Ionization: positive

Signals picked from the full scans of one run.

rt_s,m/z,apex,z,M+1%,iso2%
617,172.987,2.2e1,-,-,-
617,282.939,8.1e0,-,-,-
617,151.948,4.1e0,-,-,-
617,100.511,4.0e1,-,-,-
617,199.981,9.9e0,-,-,-
617,100.023,5.6e0,-,-,-
618,130.971,7.6e1,-,-,-
618,111.524,3.7e1,-,-,-
618,144.986,1.2e1,-,-,-
619,102.098,5.1e0,-,-,-
619,112.518,1.7e1,-,-,-
620,102.028,1.0e1,-,-,-
620,113.013,2.6e1,-,-,-
621,110.022,6.7e1,-,-,-
621,130.014,1.6e1,-,-,-
622,101.067,1.9e1,-,-,-
622,115.966,1.4e1,-,-,-
622,110.524,7.1e0,-,-,-
622,178.992,5.1e0,-,-,-
623,249.067,4.8e0,-,-,-
624,159.969,2.5e1,-,-,-
625,139.991,3.2e1,-,-,-
625,102.100,6.1e0,-,-,-
626,115.971,1.3e1,-,-,-
626,101.049,9.1e0,-,-,-
626,186.966,9.9e1,-,-,-
626,126.973,6.1e0,-,-,-
627,101.087,7.1e0,-,-,-
628,115.960,1.2e1,-,-,-
628,243.862,5.6e0,-,-,-
628,186.963,9.5e1,-,-,-
628,141.964,7.4e1,-,-,-
628,100.510,3.3e1,-,-,-
629,114.972,7.7e0,-,-,-
629,180.993,5.1e0,-,-,-
629,113.020,2.2e1,-,-,-
629,114.020,5.9e0,-,-,-
630,110.021,6.9e1,-,-,-
630,184.991,6.1e1,-,-,-
630,154.993,2.6e1,-,-,-
630,101.075,2.0e1,-,-,-
631,129.959,4.6e0,-,-,-
631,100.014,1.2e1,-,-,-
631,179.001,3.0e0,-,-,-
632,130.972,6.5e1,-,-,-
632,102.010,8.5e0,-,-,-
633,236.941,1.4e1,-,-,-
633,144.985,8.1e0,-,-,-
633,128.951,2.7e1,-,-,-
633,110.524,1.3e1,-,-,-
635,156.989,1.2e1,-,-,-
635,139.994,2.4e1,-,-,-
635,102.039,1.2e1,-,-,-
636,147.965,9.1e0,-,-,-
636,113.009,1.3e1,-,-,-
637,178.991,5.1e0,-,-,-
637,184.985,6.6e1,-,-,-
637,141.984,2.3e1,-,-,-
637,101.043,8.4e0,-,-,-
637,101.511,5.1e0,-,-,-
638,141.960,5.7e1,-,-,-
638,115.000,3.0e0,-,-,-
639,111.518,3.2e1,-,-,-
639,236.940,1.4e1,-,-,-
640,306.885,8.1e0,-,-,-
640,114.015,5.6e0,-,-,-
640,125.981,7.2e0,-,-,-
640,166.981,6.1e0,-,-,-
641,172.982,1.9e1,-,-,-
642,301.875,5.1e0,-,-,-
642,274.905,4.7e0,-,-,-
642,100.508,3.8e1,-,-,-
643,111.523,3.9e1,-,-,-
643,113.964,3.7e1,1,17,-
643,146.980,6.1e0,-,-,-
643,165.972,4.1e0,-,-,-
644,144.983,1.0e1,-,-,-
644,184.993,5.7e1,-,-,-
644,171.996,2.0e1,-,-,-
644,102.098,8.1e0,-,-,-
645,147.050,6.1e0,-,-,-
645,100.512,3.7e1,-,-,-
646,112.516,2.2e1,-,-,-
646,149.978,9.1e0,-,-,-
647,101.073,1.9e1,-,-,-
647,101.008,6.0e0,-,-,-
647,304.907,5.9e0,-,-,-
647,109.028,4.1e0,-,-,-
648,115.965,8.9e0,-,-,-
648,112.966,9.4e0,-,-,-
648,259.881,5.1e0,-,-,-
649,184.990,6.9e1,-,-,-
649,476.272,6.1e0,-,-,-
650,100.515,3.1e1,-,-,-
651,157.998,1.5e1,-,-,-
651,282.925,2.0e1,-,-,-
652,128.956,3.1e1,-,-,-
652,159.962,1.5e1,-,-,-
652,101.040,6.1e0,-,-,-
654,113.019,2.8e1,-,-,-
655,186.964,1.0e2,-,-,-
655,111.525,3.6e1,-,-,-
655,153.975,8.5e0,-,-,-
655,224.993,5.1e0,-,-,-
656,140.998,2.2e1,-,-,-
657,100.508,3.2e1,-,-,-
657,185.993,1.1e1,-,-,-
658,241.882,2.4e1,-,-,-
658,284.901,1.0e1,-,-,-
659,112.522,2.1e1,-,-,-
659,182.988,4.4e1,-,-,-
659,139.993,2.8e1,-,-,-
661,114.991,5.1e0,-,-,-
663,111.522,4.0e1,-,-,-
663,102.100,7.1e0,-,-,-
664,109.020,4.1e0,-,-,-
665,1015.341,6.1e0,-,-,-
666,110.021,6.8e1,-,-,-
666,100.014,8.1e0,-,-,-
666,125.989,8.1e0,-,-,-
667,241.879,2.9e1,-,-,-
667,155.010,1.5e1,-,-,-
667,166.010,1.1e1,-,-,-
667,130.012,1.1e1,-,-,-
667,981.859,4.1e0,-,-,-
668,145.960,2.5e1,-,-,-
668,172.980,2.0e1,-,-,-
668,140.953,1.0e1,-,-,-
668,102.033,6.1e0,-,-,-
668,109.533,2.7e0,-,-,-
668,112.522,2.5e1,-,-,-
669,184.989,7.8e1,-,-,-
669,102.093,5.1e0,-,-,-
670,111.521,4.1e1,-,-,-
670,158.004,2.2e1,-,-,-
670,125.984,5.3e0,-,-,-
670,139.024,2.0e1,-,-,-
671,172.969,9.2e0,-,-,-
672,187.971,1.2e1,-,-,-
672,160.989,6.1e0,-,-,-
672,100.510,3.7e1,-,-,-
673,142.980,1.6e1,-,-,-
674,100.007,1.0e1,-,-,-
674,146.978,8.7e0,-,-,-
674,126.964,8.1e0,-,-,-
675,195.988,1.0e1,-,-,-
675,184.990,6.5e1,-,-,-
677,101.070,2.3e1,-,-,-
677,138.967,4.1e0,-,-,-
677,130.970,5.2e1,-,-,-
678,140.985,2.2e1,-,-,-
679,353.275,7.7e0,-,-,-
680,186.963,8.0e1,-,-,-
680,291.202,1.1e1,-,-,-
681,303.883,1.0e1,-,-,-
681,100.514,3.7e1,-,-,-
681,113.014,2.5e1,-,-,-
684,139.983,3.0e1,-,-,-
684,115.968,1.8e1,-,-,-
684,111.524,4.7e1,-,-,-
684,241.888,3.7e1,-,-,-
684,110.529,6.8e0,-,-,-
684,336.873,5.1e0,-,-,-
684,111.848,3.0e0,-,-,-
685,112.519,2.6e1,-,-,-
685,110.021,7.0e1,-,-,-
685,154.984,2.7e1,-,-,-
685,142.965,1.0e1,-,-,-
686,130.970,4.9e1,-,-,-
686,143.961,3.3e1,-,-,-
686,109.518,7.1e0,-,-,-
686,102.022,1.1e1,-,-,-
686,102.083,4.1e0,-,-,-
687,357.244,6.1e0,-,-,-
687,275.885,4.1e0,-,-,-
687,101.073,2.5e1,-,-,-
688,113.022,2.4e1,-,-,-
688,100.013,1.4e1,-,-,-
689,119.048,5.1e0,-,-,-
691,353.266,1.2e1,-,-,-
691,101.071,2.0e1,-,-,-
692,200.985,6.8e0,-,-,-
692,187.978,6.1e0,-,-,-
693,147.968,1.0e1,-,-,-
693,158.004,2.3e1,-,-,-
694,140.997,2.5e1,-,-,-
694,113.969,3.8e1,-,-,-
694,113.022,2.3e1,-,-,-
695,274.860,8.1e0,-,-,-
695,101.510,8.1e0,-,-,-
695,109.028,8.1e0,-,-,-
696,126.975,1.3e1,-,-,-
696,140.960,1.2e1,-,-,-
697,112.520,2.1e1,-,-,-
697,137.967,1.1e1,-,-,-
697,145.955,2.2e1,-,-,-
697,354.932,6.1e0,-,-,-
698,100.016,1.5e1,-,-,-
698,131.540,3.0e0,-,-,-
699,110.522,9.5e0,-,-,-
699,199.973,9.1e0,-,-,-
699,182.978,5.6e1,-,-,-
699,130.012,1.3e1,-,-,-
699,200.021,5.4e0,-,-,-
700,195.994,1.2e1,-,-,-
701,125.970,1.3e1,-,-,-
701,139.029,1.6e1,-,-,-
702,184.989,9.5e1,-,-,-
702,141.959,7.1e1,-,-,-
703,169.964,1.2e1,-,-,-
704,128.976,1.1e1,-,-,-
704,270.880,7.1e0,-,-,-
705,117.958,7.1e0,-,-,-
705,139.993,2.9e1,-,-,-
705,201.033,1.1e1,-,-,-
705,200.989,8.2e0,-,-,-
706,165.980,1.7e1,-,-,-
706,254.915,6.1e0,-,-,-
706,101.012,4.3e0,-,-,-
707,184.993,8.6e1,-,-,-
707,128.951,2.0e1,-,-,-
707,149.947,1.5e1,-,-,-
707,158.004,2.9e1,-,-,-
708,141.003,2.2e1,-,-,-
708,145.951,2.1e1,-,-,-
709,113.020,2.6e1,-,-,-
710,223.988,4.5e1,-,-,-
710,113.962,3.4e1,-,-,-
710,139.030,1.3e1,-,-,-
710,140.958,2.5e1,-,-,-
711,154.980,4.9e1,-,-,-
712,130.969,3.3e1,-,-,-
712,101.504,7.7e0,-,-,-
712,100.511,4.6e1,-,-,-
712,101.080,2.2e1,-,-,-
712,187.982,1.1e1,-,-,-
712,149.997,8.0e0,-,-,-
712,113.516,6.1e0,-,-,-
713,145.977,1.3e1,-,-,-
713,158.000,1.5e1,-,-,-
714,357.264,8.0e1,-,-,-
715,223.989,4.7e1,-,-,-
716,182.973,6.5e1,-,-,-
716,259.872,4.1e0,-,-,-
717,110.020,7.1e1,-,-,-
717,141.000,2.8e1,-,-,-
717,156.978,1.6e1,-,-,-
717,102.511,1.2e1,-,-,-
717,125.966,1.4e1,-,-,-
717,139.018,1.1e1,-,-,-
718,137.963,1.0e1,-,-,-
718,101.507,9.1e0,-,-,-
718,112.962,6.1e0,-,-,-
718,152.985,3.0e0,-,-,-
718,140.954,1.8e1,-,-,-
719,424.339,6.2e0,-,-,-
719,128.950,2.0e1,-,-,-
719,102.030,1.1e1,-,-,-
719,108.026,9.1e0,-,-,-
719,146.963,8.1e0,-,-,-
720,110.525,1.9e1,-,-,-
720,119.052,5.1e0,-,-,-
720,112.163,3.0e0,-,-,-
720,112.517,2.5e1,-,-,-
720,138.985,8.1e0,-,-,-
721,139.992,4.2e1,-,-,-
721,335.262,2.1e1,-,-,-
721,313.937,1.0e1,-,-,-
721,308.914,5.1e0,-,-,-
721,317.893,5.1e0,-,-,-
722,401.293,8.2e1,-,-,-
722,111.523,5.9e1,-,-,-
722,110.021,7.4e1,-,-,-
722,100.511,4.8e1,-,-,-
723,141.963,6.8e1,-,-,-
723,182.972,8.1e1,-,-,-
724,144.985,1.4e1,-,-,-
724,113.970,3.4e1,-,-,-
724,137.969,1.4e1,-,-,-
725,142.987,1.4e1,-,-,-
725,100.009,1.3e1,-,-,-
725,170.975,4.1e0,-,-,-
726,111.524,5.5e1,-,-,-
726,143.961,3.7e1,-,-,-
727,143.052,3.0e0,-,-,-
727,223.995,5.4e1,-,-,-
727,125.960,1.3e1,-,-,-
728,113.017,3.1e1,-,-,-
728,158.003,1.9e1,-,-,-
728,109.525,7.1e0,-,-,-
728,102.098,6.1e0,-,-,-
729,446.303,1.5e1,-,-,-
729,185.997,8.1e0,-,-,-
729,126.974,1.7e1,-,-,-
730,186.976,9.3e1,-,-,-
730,113.964,2.2e1,-,-,-
730,139.025,1.5e1,-,-,-
730,489.403,1.3e1,-,-,-
731,110.514,1.1e1,-,-,-
731,101.510,1.0e1,-,-,-
731,129.035,6.3e0,-,-,-
731,143.965,4.9e1,-,-,-
731,141.006,2.4e1,-,-,-
731,188.982,1.0e1,-,-,-
731,484.451,9.1e0,-,-,-
732,108.016,9.1e0,-,-,-
732,467.357,8.1e0,-,-,-
732,357.264,9.8e1,-,-,-
732,149.945,1.3e1,-,-,-
732,138.970,9.1e0,-,-,-
732,111.952,5.1e0,-,-,-
733,327.257,4.2e1,-,-,-
733,100.014,1.6e1,-,-,-
733,182.971,1.0e2,-,-,-
733,287.901,5.1e0,-,-,-
734,145.951,1.8e1,-,-,-
734,249.944,4.1e0,-,-,-
734,366.309,1.1e1,-,-,-
735,154.968,6.5e1,-,-,-
735,187.951,7.1e0,-,-,-
735,139.993,4.2e1,-,-,-
735,149.990,1.6e1,-,-,-
735,157.001,1.5e1,-,-,-
736,186.983,7.0e1,-,-,-
736,145.965,2.0e1,-,-,-
736,149.949,1.1e1,-,-,-
736,328.264,8.1e0,-,-,-
736,137.966,1.1e1,-,-,-
736,129.045,9.1e0,-,-,-
737,196.003,2.8e1,-,-,-
737,126.969,1.5e1,-,-,-
737,114.974,4.1e0,-,-,-
737,223.992,7.0e1,-,-,-
737,125.967,1.7e1,-,-,-
737,147.982,4.8e0,-,-,-
738,203.033,4.1e0,-,-,-
739,109.018,7.7e0,-,-,-
739,172.979,2.1e1,-,-,-
740,112.519,3.7e1,-,-,-
740,496.345,1.9e1,-,-,-
740,243.872,1.3e1,-,-,-
741,186.974,8.7e1,-,-,-
741,109.524,6.1e0,-,-,-
741,393.304,6.1e0,-,-,-
741,184.987,1.0e2,-,-,-
741,223.992,7.1e1,-,-,-
742,165.989,3.7e1,-,-,-
742,102.028,1.4e1,-,-,-
742,100.020,9.5e0,-,-,-
743,151.978,1.7e1,-,-,-
743,483.845,4.1e0,-,-,-
744,125.969,1.9e1,-,-,-
744,116.971,6.8e0,-,-,-
744,158.020,1.0e1,-,-,-
744,340.341,5.5e0,-,-,-
745,572.436,3.0e0,-,-,-
745,141.009,2.5e1,-,-,-
745,110.524,1.0e1,-,-,-
746,223.990,7.5e1,-,-,-
746,149.992,1.8e1,-,-,-
746,128.953,1.2e1,-,-,-
746,158.000,2.3e1,-,-,-
746,100.082,3.0e0,-,-,-
747,143.964,4.7e1,-,-,-
747,166.952,9.1e0,-,-,-
747,222.013,4.1e0,-,-,-
748,108.970,1.1e1,-,-,-
748,274.848,9.1e0,-,-,-
748,130.963,2.2e1,-,-,-
749,140.951,1.9e1,-,-,-
749,154.000,8.9e0,-,-,-
749,101.014,6.1e0,-,-,-
749,241.884,2.8e1,-,-,-
750,119.051,6.3e0,-,-,-
751,140.995,3.6e1,-,-,-
751,313.238,5.1e0,-,-,-
751,605.441,5.1e0,-,-,-
751,223.993,8.0e1,-,-,-
751,101.075,2.9e1,-,-,-
751,147.050,4.1e0,-,-,-
752,112.522,3.3e1,-,-,-
752,115.966,1.4e1,-,-,-
752,119.020,7.1e0,-,-,-
752,117.974,4.1e0,-,-,-
753,172.971,1.6e1,-,-,-
753,184.988,1.0e2,-,-,-
753,158.964,9.8e1,-,-,-
753,114.012,1.3e1,-,-,-
753,101.009,1.2e1,-,-,-
753,109.967,5.1e0,-,-,-
754,128.960,2.0e1,-,-,-
754,149.936,9.0e0,-,-,-
754,113.967,3.2e1,-,-,-
754,124.971,1.3e1,-,-,-
754,430.346,7.1e0,-,-,-
754,152.990,6.1e0,-,-,-
754,193.996,3.0e0,-,-,-
755,111.523,5.6e1,-,-,-
755,517.375,2.7e1,-,-,-
755,112.964,1.0e1,-,-,-
